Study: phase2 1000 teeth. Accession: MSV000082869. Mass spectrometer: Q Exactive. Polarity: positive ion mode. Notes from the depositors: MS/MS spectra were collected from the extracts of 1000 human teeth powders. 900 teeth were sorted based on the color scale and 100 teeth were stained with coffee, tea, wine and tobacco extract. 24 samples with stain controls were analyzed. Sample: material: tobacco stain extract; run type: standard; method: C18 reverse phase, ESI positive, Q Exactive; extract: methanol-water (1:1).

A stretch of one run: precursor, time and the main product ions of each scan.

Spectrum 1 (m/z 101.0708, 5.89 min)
m/z & I(rel) \\
83.0493 & 5 \\
101.0708 & 100 \\

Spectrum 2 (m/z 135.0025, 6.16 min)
m/z & I(rel) \\
79.0544 & 8 \\
93.0695 & 8 \\
107.0489 & 31 \\
107.0853 & 60 \\
135.0026 & 100 \\

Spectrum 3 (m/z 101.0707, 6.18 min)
m/z & I(rel) \\
82.9179 & 3 \\
83.0491 & 3 \\
83.9908 & 3 \\
84.0885 & 3 \\
101.0708 & 100 \\

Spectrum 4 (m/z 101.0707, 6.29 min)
m/z & I(rel) \\
83.0490 & 4 \\
88.9958 & 2 \\
101.0708 & 100 \\

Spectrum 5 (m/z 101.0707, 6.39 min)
m/z & I(rel) \\
83.0493 & 4 \\
89.8709 & 2 \\
101.0708 & 100 \\

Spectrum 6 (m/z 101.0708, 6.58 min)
m/z & I(rel) \\
80.0155 & 2 \\
83.0489 & 3 \\
101.0708 & 100 \\

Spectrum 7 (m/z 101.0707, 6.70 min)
m/z & I(rel) \\
83.0489 & 3 \\
101.0708 & 100 \\

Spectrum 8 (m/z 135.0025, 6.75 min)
m/z & I(rel) \\
79.0544 & 9 \\
80.0496 & 5 \\
91.0538 & 5 \\
94.0393 & 5 \\
107.0488 & 10 \\
107.0854 & 16 \\
112.0396 & 7 \\
120.1283 & 5 \\
135.0026 & 100 \\

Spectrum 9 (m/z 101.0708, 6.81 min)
m/z & I(rel) \\
84.0888 & 2 \\
101.0708 & 100 \\

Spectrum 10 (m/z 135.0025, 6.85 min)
m/z & I(rel) \\
102.0630 & 5 \\
107.0490 & 22 \\
107.0851 & 8 \\
112.0391 & 6 \\
135.0025 & 100 \\

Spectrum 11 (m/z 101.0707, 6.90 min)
m/z & I(rel) \\
84.0446 & 2 \\
101.0708 & 100 \\

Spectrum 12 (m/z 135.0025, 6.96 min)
m/z & I(rel) \\
75.9713 & 4 \\
79.0544 & 5 \\
107.0491 & 7 \\
107.0851 & 9 \\
135.0026 & 100 \\

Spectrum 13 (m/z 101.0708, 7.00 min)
m/z & I(rel) \\
101.0346 & 4 \\
101.0708 & 100 \\
101.0788 & 14 \\
101.1081 & 3 \\
101.1153 & 12 \\

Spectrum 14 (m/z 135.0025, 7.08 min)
m/z & I(rel) \\
107.0493 & 6 \\
135.0026 & 100 \\

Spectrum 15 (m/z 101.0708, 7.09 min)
m/z & I(rel) \\
94.8769 & 1 \\
101.0709 & 100 \\

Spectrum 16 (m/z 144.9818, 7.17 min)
m/z & I(rel) \\
100.1119 & 21 \\
103.9553 & 11 \\
121.9659 & 100 \\
144.9819 & 7 \\

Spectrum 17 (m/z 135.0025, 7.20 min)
m/z & I(rel) \\
81.9671 & 5 \\
107.0489 & 4 \\
107.0602 & 6 \\
112.0390 & 9 \\
135.0025 & 100 \\

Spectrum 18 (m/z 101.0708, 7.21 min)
m/z & I(rel) \\
101.0344 & 2 \\
101.0709 & 100 \\
101.0788 & 13 \\
101.1084 & 2 \\
101.1152 & 17 \\

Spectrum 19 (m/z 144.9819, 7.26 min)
m/z & I(rel) \\
100.1119 & 18 \\
103.9553 & 10 \\
121.9659 & 100 \\
144.9819 & 6 \\

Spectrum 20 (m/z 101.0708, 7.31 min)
m/z & I(rel) \\
84.0446 & 1 \\
101.0708 & 100 \\

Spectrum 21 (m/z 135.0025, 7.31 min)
m/z & I(rel) \\
80.0496 & 7 \\
81.0638 & 5 \\
117.9297 & 5 \\
135.0025 & 100 \\

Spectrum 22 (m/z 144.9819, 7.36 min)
m/z & I(rel) \\
100.1119 & 18 \\
103.9554 & 11 \\
121.9659 & 100 \\
144.9819 & 8 \\

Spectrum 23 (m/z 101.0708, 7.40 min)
m/z & I(rel) \\
101.0346 & 3 \\
101.0708 & 100 \\
101.0786 & 15 \\
101.1084 & 3 \\
101.1153 & 14 \\

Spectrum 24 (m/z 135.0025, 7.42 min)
m/z & I(rel) \\
135.0024 & 100 \\
135.0553 & 28 \\
135.0663 & 31 \\
135.0912 & 97 \\

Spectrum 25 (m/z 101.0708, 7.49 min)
m/z & I(rel) \\
101.0347 & 5 \\
101.0708 & 100 \\
101.0788 & 29 \\
101.1090 & 4 \\
101.1150 & 32 \\

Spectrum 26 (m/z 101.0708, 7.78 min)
m/z & I(rel) \\
84.1208 & 6 \\
101.0707 & 100 \\

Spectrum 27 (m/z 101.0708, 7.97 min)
m/z & I(rel) \\
86.5869 & 5 \\
87.7005 & 5 \\
94.3438 & 4 \\
101.0708 & 100 \\

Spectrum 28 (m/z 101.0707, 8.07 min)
m/z & I(rel) \\
82.3373 & 4 \\
84.0443 & 4 \\
101.0708 & 100 \\

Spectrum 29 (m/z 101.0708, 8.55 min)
m/z & I(rel) \\
76.2852 & 3 \\
79.2872 & 3 \\
101.0709 & 100 \\

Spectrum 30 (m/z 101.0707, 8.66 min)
m/z & I(rel) \\
101.0343 & 3 \\
101.0708 & 100 \\
101.0786 & 14 \\
101.1152 & 10 \\
